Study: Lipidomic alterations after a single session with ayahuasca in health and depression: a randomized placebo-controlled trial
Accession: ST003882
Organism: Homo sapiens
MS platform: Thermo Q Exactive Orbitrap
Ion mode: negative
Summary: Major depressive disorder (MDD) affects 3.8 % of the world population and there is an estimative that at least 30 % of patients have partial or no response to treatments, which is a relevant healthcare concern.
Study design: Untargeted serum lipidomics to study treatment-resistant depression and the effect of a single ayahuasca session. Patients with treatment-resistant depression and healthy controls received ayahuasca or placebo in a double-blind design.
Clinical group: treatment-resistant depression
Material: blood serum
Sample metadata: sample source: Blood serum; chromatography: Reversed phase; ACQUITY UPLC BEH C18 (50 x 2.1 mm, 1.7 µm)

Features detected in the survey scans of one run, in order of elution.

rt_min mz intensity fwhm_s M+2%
12.37 239.1289 4.2e5 111 -
12.37 267.1237 2.2e5 25 -
12.37 377.9667 1.9e5 11 -
12.37 141.0532 1.6e5 5 -
12.38 531.2812 2.5e5 13 -
12.38 214.1086 2.5e5 55 -
12.38 131.0713 2.4e5 39 -
12.38 117.0558 1.8e5 5 -
12.40 473.2799 3.1e5 22 -
12.40 217.0137 2.7e5 4 -
12.40 337.2052 1.7e5 13 -
12.41 155.1077 3.9e5 96 -
12.41 327.2177 2.9e5 17 -
12.41 450.1982 2.7e5 48 -
12.41 369.1915 2.5e5 9 -
12.41 165.0669 2.2e5 28 -
12.41 194.9886 2.0e5 4 -
12.41 186.0311 2.0e5 33 -
12.41 387.2750 1.8e5 7 -
12.42 389.2903 2.5e5 7 -
12.42 125.0608 2.3e5 34 -
12.42 214.1894 2.2e5 8 -
12.42 362.9817 2.2e5 17 -
12.43 467.3122 4.0e5 7 -
12.43 241.0714 2.6e5 8 -
12.43 167.0713 2.2e5 12 -
12.43 477.2700 2.1e5 25 -
12.43 471.2594 1.8e5 6 -
12.44 137.0608 2.4e5 23 -
12.44 459.2233 2.1e5 17 -
12.44 431.1917 2.1e5 33 -
12.44 353.1989 2.0e5 7 -
12.44 495.2246 1.9e5 9 -
12.44 365.2357 1.8e5 6 -
12.46 523.2554 2.0e5 9 -
12.46 325.1059 1.8e5 5 -
12.47 309.1736 3.9e5 98 -
12.47 452.2140 2.4e5 7 -
12.47 299.1134 2.2e5 5 -
12.48 383.1437 2.6e5 7 -
12.48 422.3019 2.3e5 38 -
12.48 126.9050 2.3e5 52 -
12.48 381.1320 2.2e5 4 -
12.48 201.1496 2.1e5 12 -
12.48 329.1970 2.0e5 17 -
12.48 313.2748 1.9e5 25 -
12.48 467.3739 1.7e5 12 -
12.49 173.1182 4.1e5 105 -
12.49 347.1713 4.0e5 82 -
12.49 117.0557 2.7e5 56 -
12.49 203.0926 2.4e5 6 -
12.49 277.1294 2.0e5 15 -
12.49 392.1565 2.0e5 7 -
12.49 253.0847 1.5e5 7 -
12.50 307.0954 3.7e5 54 -
12.50 217.0138 2.9e5 5 -
12.50 443.2287 2.3e5 16 -
12.50 233.1030 2.3e5 25 -
12.50 436.1824 2.2e5 11 -
12.50 352.2129 2.2e5 10 -
12.50 422.2055 1.8e5 9 -
12.50 395.3526 1.7e5 4 -
12.50 549.5249 1.7e5 11 -
12.50 439.3796 1.7e5 5 -
12.52 141.0226 2.3e5 38 -
12.52 231.1237 2.3e5 46 -
12.52 343.1398 2.2e5 24 -
12.53 313.1749 2.9e5 41 -
12.53 110.9758 2.8e5 67 -
12.53 295.0954 2.8e5 75 -
12.53 509.2521 2.4e5 7 -
12.53 401.2544 2.1e5 35 -
12.53 195.1026 2.0e5 19 -
12.53 359.2439 2.0e5 22 -
12.53 314.1685 1.9e5 20 -
12.53 297.1348 1.9e5 4 -
12.54 259.0824 2.4e5 14 -
12.54 293.0799 2.3e5 5 -
12.54 320.1099 2.0e5 31 -
12.54 144.1110 2.0e5 9 -
12.54 443.0456 1.7e5 5 -
12.54 248.5817 1.6e5 5 -
12.55 299.2228 2.9e5 81 -
12.55 489.1912 2.4e5 14 -
12.55 159.1026 2.3e5 49 -
12.55 172.1060 1.4e5 6 -
12.56 125.9948 3.0e5 100 -
12.56 360.0168 2.6e5 52 -
12.56 280.9788 2.2e5 16 -
12.56 371.2437 2.1e5 5 -
12.56 313.2021 2.0e5 23 -
12.56 413.2542 2.0e5 4 -
12.56 382.3409 1.9e5 12 -
12.56 425.2760 1.8e5 11 -
12.56 258.9840 1.8e5 12 -
12.56 471.2593 1.8e5 7 -
12.58 514.3045 1.9e5 5 -
12.58 311.1870 1.8e5 5 -
12.58 297.2071 1.6e5 4 -
12.58 214.1894 1.5e5 9 -
12.58 397.2446 1.5e5 3 -
12.59 303.1450 3.8e5 99 -
12.59 145.0870 2.5e5 14 -
12.59 141.0921 1.8e5 7 -
12.59 111.0452 1.6e5 9 -
12.59 141.0124 1.6e5 4 -
12.59 353.3061 1.3e5 7 -
12.60 216.9919 3.3e5 11 -
12.60 469.1576 2.2e5 23 -
12.60 279.1636 2.2e5 19 -
12.60 343.2489 2.1e5 13 -
12.60 337.2057 2.0e5 11 -
12.60 282.2522 1.8e5 7 -
12.60 141.0533 1.7e5 22 -
12.61 501.3069 1.9e5 17 -
12.61 197.9631 1.7e5 6 -
12.61 536.2712 1.7e5 6 -
12.61 423.4208 1.5e5 3 -
12.63 341.2696 3.3e5 81 -
12.63 208.0155 2.7e5 38 -
12.63 475.1747 1.7e5 9 -
12.63 352.2128 1.6e5 4 -
12.64 213.1134 3.7e5 95 -
12.64 525.2470 1.8e5 4 -
12.64 438.1982 1.8e5 12 -
12.64 424.1797 1.7e5 3 -
12.64 281.0368 1.7e5 12 -
12.64 454.1931 1.6e5 6 -
12.64 371.2800 1.5e5 12 -
12.65 133.9917 2.9e5 111 -
12.65 217.0136 2.5e5 5 -
12.65 125.0971 2.2e5 26 -
12.65 341.3059 2.2e5 29 -
12.65 219.0873 2.0e5 7 -
12.65 275.1139 1.8e5 4 -
12.65 447.2706 1.7e5 4 -
12.66 357.1558 2.5e5 25 -
12.66 483.1732 1.9e5 11 -
12.66 425.1949 1.8e5 10 -
12.66 197.9302 1.5e5 6 -
12.66 523.0209 1.5e5 10 -
12.67 531.2812 2.0e5 7 -
12.67 355.1761 1.9e5 9 -
12.69 144.1110 1.9e5 10 -
12.69 621.0009 1.7e5 6 -
12.70 341.1605 2.0e5 11 -
12.70 395.1659 1.8e5 12 -
12.70 323.0902 1.8e5 19 -
12.71 377.1820 1.8e5 9 -
12.71 369.2642 1.6e5 4 -
12.71 369.1914 1.5e5 7 -
12.72 661.5481 3.1e5 91 -
12.72 153.0227 2.4e5 22 -
12.72 281.1744 1.9e5 13 -
12.73 425.2759 2.3e5 14 -
12.73 297.1348 2.1e5 7 -
12.73 216.0959 1.5e5 7 -
12.75 391.1530 1.7e5 4 -
12.77 302.9989 2.2e5 10 -
12.77 280.0400 2.1e5 9 -
12.77 341.2065 1.7e5 8 -
12.77 149.0607 1.6e5 7 -
12.77 670.5736 1.6e5 12 -
12.78 525.2471 2.3e5 17 -
12.78 295.1316 1.8e5 9 -
12.78 129.0306 1.8e5 17 -
12.78 387.2387 1.8e5 10 -
12.78 197.1182 1.6e5 8 -
12.80 684.5972 1.9e5 8 -
12.80 361.0122 1.9e5 10 -
12.80 434.2033 1.9e5 15 -
12.80 214.1893 1.7e5 4 -
12.81 358.9618 2.1e5 10 -
12.81 380.1570 2.0e5 34 -
12.81 355.2125 1.7e5 7 -
12.82 216.9919 2.7e5 16 -
12.82 392.1564 2.3e5 29 -
12.82 325.1059 2.2e5 25 -
12.82 447.2234 2.1e5 40 -
12.82 443.2283 1.7e5 18 -
12.82 353.2158 1.7e5 14 -
12.82 423.4208 1.4e5 7 -
12.82 201.1497 1.3e5 15 -
12.83 509.2523 2.4e5 8 -
12.83 397.1997 2.3e5 47 -
12.83 353.3063 2.1e5 12 -
12.83 415.1742 1.9e5 6 -
12.83 369.1684 1.9e5 40 -
12.83 216.9944 1.8e5 8 -
12.83 439.2104 1.6e5 14 -
12.83 495.4416 1.6e5 8 -
12.83 359.9392 1.6e5 15 -
12.83 245.1757 1.4e5 4 -
12.84 367.1527 3.2e5 103 -
12.84 478.2292 2.1e5 19 -
12.84 337.1061 1.7e5 22 -
12.84 293.1162 1.6e5 18 -
12.84 531.3168 1.6e5 8 -
12.86 184.0979 4.1e5 95 -
12.86 396.1460 3.3e5 41 -
12.86 293.0799 3.2e5 34 -
12.86 381.1322 2.1e5 20 -
12.86 207.0663 1.9e5 10 -
12.86 453.2261 1.8e5 10 -
12.86 347.2078 1.7e5 4 -
12.86 297.1111 1.5e5 6 -
12.86 359.2441 1.4e5 3 -
12.86 408.1510 1.3e5 6 -
12.87 411.1790 2.9e5 103 -
12.87 343.0370 2.3e5 22 -
12.87 256.2002 1.8e5 6 -
12.87 489.2705 1.7e5 4 -
12.88 361.9892 2.3e5 16 -
12.88 397.2448 2.2e5 6 -
12.88 536.2711 1.7e5 17 -
12.89 311.1268 3.0e5 100 -
12.89 436.1825 2.4e5 28 -
12.89 395.1657 1.9e5 9 -
12.89 313.2021 1.8e5 6 -
12.89 520.2790 1.6e5 9 -
12.89 149.0608 1.6e5 6 -
12.89 465.1896 1.5e5 7 -
12.89 487.2545 1.4e5 9 -
12.90 339.1578 2.5e5 33 -
12.90 425.1951 1.8e5 15 -
12.90 297.1347 1.5e5 8 -
12.92 351.1215 3.2e5 98 -
12.92 381.1685 2.9e5 43 -
12.92 367.1165 1.6e5 9 -
12.93 375.2387 1.9e5 12 -
12.94 467.2054 2.8e5 65 -
12.94 233.1030 2.1e5 24 -
12.94 253.0848 2.0e5 9 -
12.94 328.1683 1.4e5 12 -
12.95 321.1111 3.0e5 63 -
12.95 230.9147 2.6e5 12 -
12.96 260.9463 2.9e5 19 -
12.96 281.0368 2.0e5 6 -
12.96 141.0921 1.6e5 9 -
12.96 347.2077 1.5e5 4 -
12.96 439.1748 1.3e5 6 -
12.98 341.1370 3.0e5 93 -
12.98 325.1422 2.4e5 67 -
12.98 517.3009 1.7e5 7 -
12.99 108.9965 3.5e5 63 -
12.99 309.1111 3.1e5 109 -
12.99 206.9746 3.0e5 20 -
12.99 437.1950 2.3e5 24 -
12.99 411.1622 2.2e5 7 -
12.99 409.1995 2.1e5 16 -
12.99 125.0608 1.8e5 11 -
12.99 670.5734 1.6e5 10 -
12.99 220.9809 1.5e5 12 -
12.99 201.0305 1.4e5 8 -
13.00 409.1635 4.0e5 62 -
13.00 484.3125 3.5e5 25 -
13.00 155.9111 2.4e5 10 -
13.00 424.1793 2.2e5 20 -
13.00 339.1215 2.2e5 20 -
13.00 478.2294 2.1e5 14 -
13.00 401.1814 2.0e5 11 -
13.00 381.2047 1.7e5 17 -
13.00 465.2262 1.7e5 14 -
13.00 357.1321 1.6e5 19 -
13.00 245.1759 1.2e5 4 -
13.01 335.1267 3.1e5 57 -
13.01 323.1266 2.7e5 26 -
13.01 337.1423 2.7e5 59 -
13.01 157.9081 2.2e5 8 -
13.01 363.1217 2.0e5 16 -
13.01 329.1522 1.9e5 5 -
13.01 357.1561 1.8e5 6 -
13.01 214.1531 1.5e5 10 -
13.02 197.9302 3.9e5 29 -
13.02 410.1628 3.1e5 57 -
13.02 395.1475 2.1e5 11 -
13.02 335.2358 1.9e5 12 -
13.02 445.2076 1.5e5 12 -
13.02 414.9233 1.4e5 5 -
13.04 173.8856 3.1e5 18 -
13.04 349.1421 2.8e5 109 -
13.04 279.1004 2.5e5 49 -
13.04 508.2394 2.3e5 6 -
13.04 127.0400 2.3e5 31 -
13.04 213.0155 2.3e5 9 -
13.04 511.3307 2.2e5 20 -
13.04 287.9943 2.2e5 46 -
13.04 182.9499 2.0e5 40 -
13.04 283.1184 1.9e5 20 -
13.04 407.1476 1.8e5 9 -
13.04 183.9308 1.8e5 9 -
13.04 323.0905 1.8e5 9 -
13.04 280.0402 1.6e5 12 -
13.04 175.0012 1.5e5 6 -
13.05 173.0042 4.1e5 27 -
13.05 485.3067 3.8e5 41 -
13.05 451.2106 3.4e5 105 -
13.05 179.9555 2.4e5 14 -
13.05 355.1528 2.3e5 59 -
13.05 351.1578 2.2e5 51 -
13.05 341.2228 1.9e5 19 -
13.05 135.0452 1.8e5 30 -
13.05 329.1969 1.7e5 14 -
13.06 423.1793 3.4e5 93 -
13.06 203.0926 2.8e5 30 -
13.06 494.2247 2.4e5 9 -
13.06 433.2439 1.9e5 8 -
13.06 473.2387 1.7e5 8 -
13.06 449.1946 1.5e5 8 -
13.06 391.1531 1.5e5 7 -
13.06 415.1745 1.4e5 10 -
13.07 618.2986 3.4e5 18 -
13.07 243.0873 3.2e5 42 -
13.07 519.1489 2.7e5 92 -
13.07 144.8696 2.7e5 14 -
13.07 200.9046 2.0e5 14 -
13.07 455.2050 2.0e5 4 -
13.07 378.1406 1.9e5 7 -
13.07 438.1979 1.7e5 8 -
13.08 380.0326 4.0e5 19 -
13.08 593.2771 2.6e5 19 -
13.08 259.0824 2.5e5 32 -
13.08 395.1838 2.4e5 31 -
13.08 187.0612 2.4e5 25 -
13.08 256.2001 2.3e5 10 -
13.08 412.9807 1.9e5 5 -
13.08 285.0982 1.8e5 6 -
13.08 357.2284 1.8e5 7 -
13.08 269.1033 1.6e5 4 -
13.08 267.1236 1.5e5 5 -
13.10 383.1434 3.3e5 33 -
13.10 250.9171 2.2e5 25 -
13.10 309.2049 1.7e5 6 -
13.10 443.2284 1.6e5 12 -
13.11 116.9286 4.2e5 35 -
13.11 491.2460 2.3e5 6 -
13.11 509.2523 1.6e5 14 -
13.12 591.2798 4.1e5 23 -
13.12 286.9691 2.4e5 20 -
13.12 445.2575 2.3e5 9 -
13.12 419.2654 2.2e5 4 -
13.12 253.1077 2.1e5 6 -
13.12 146.8667 2.0e5 14 -
13.12 116.9209 1.9e5 7 -
13.13 222.9520 4.1e5 25 -
13.13 275.1138 1.9e5 10 -
13.14 101.0608 2.5e5 63 -
13.14 445.2437 2.3e5 19 -
13.14 416.9203 2.3e5 13 -
13.14 199.0612 2.2e5 11 -
13.14 457.2447 1.7e5 17 -
13.14 144.1110 1.6e5 10 -
13.14 360.0168 1.5e5 4 -
13.15 359.9393 3.6e5 18 -
13.15 169.0170 1.9e5 5 -
13.15 616.3266 1.9e5 6 -
13.15 141.0533 1.7e5 8 -
13.17 323.0211 3.4e5 6 -
13.17 425.0533 2.9e5 15 -
13.17 130.9922 2.6e5 19 -
13.17 234.9758 1.8e5 6 -
13.18 100.9336 3.2e5 53 -
13.18 282.9757 2.5e5 10 -
13.18 145.0869 2.0e5 16 -
13.19 414.9233 3.4e5 19 -
13.19 441.9423 3.1e5 14 -
13.19 271.1553 2.9e5 17 -
13.19 159.9755 2.5e5 40 -
13.19 361.9366 1.6e5 6 -
13.19 201.1496 1.5e5 11 -
13.20 332.9203 3.8e5 21 -
13.20 541.3230 2.6e5 26 -
13.20 247.1185 2.3e5 16 -
13.20 340.9342 1.9e5 7 -
13.20 561.3272 1.8e5 4 -
13.20 385.2231 1.7e5 4 -
13.20 381.1683 1.6e5 4 -
13.22 539.3456 3.5e5 19 -
13.22 255.0488 3.2e5 9 -
13.22 547.3117 3.2e5 9 -
13.22 225.9945 3.1e5 19 -
13.22 742.5392 2.9e5 19 -
13.22 420.9404 2.4e5 4 -
13.22 141.0612 2.4e5 33 -
13.22 303.1813 2.2e5 6 -
13.22 937.8968 1.7e5 8 -
13.22 229.0716 1.6e5 6 -
13.23 444.9846 4.1e5 11 -
13.23 338.9373 3.5e5 12 -
13.23 551.0321 3.2e5 14 -
13.23 207.0663 2.7e5 10 -
13.23 250.9814 2.2e5 19 -
13.23 472.0032 2.1e5 6 -
13.23 491.2457 2.0e5 4 -
13.23 447.2237 1.6e5 7 -
13.24 301.0776 3.6e5 24 -
13.24 307.9976 2.9e5 14 -
13.24 277.9362 2.8e5 34 -
13.24 385.0430 2.5e5 10 -
13.24 479.3228 2.3e5 11 -
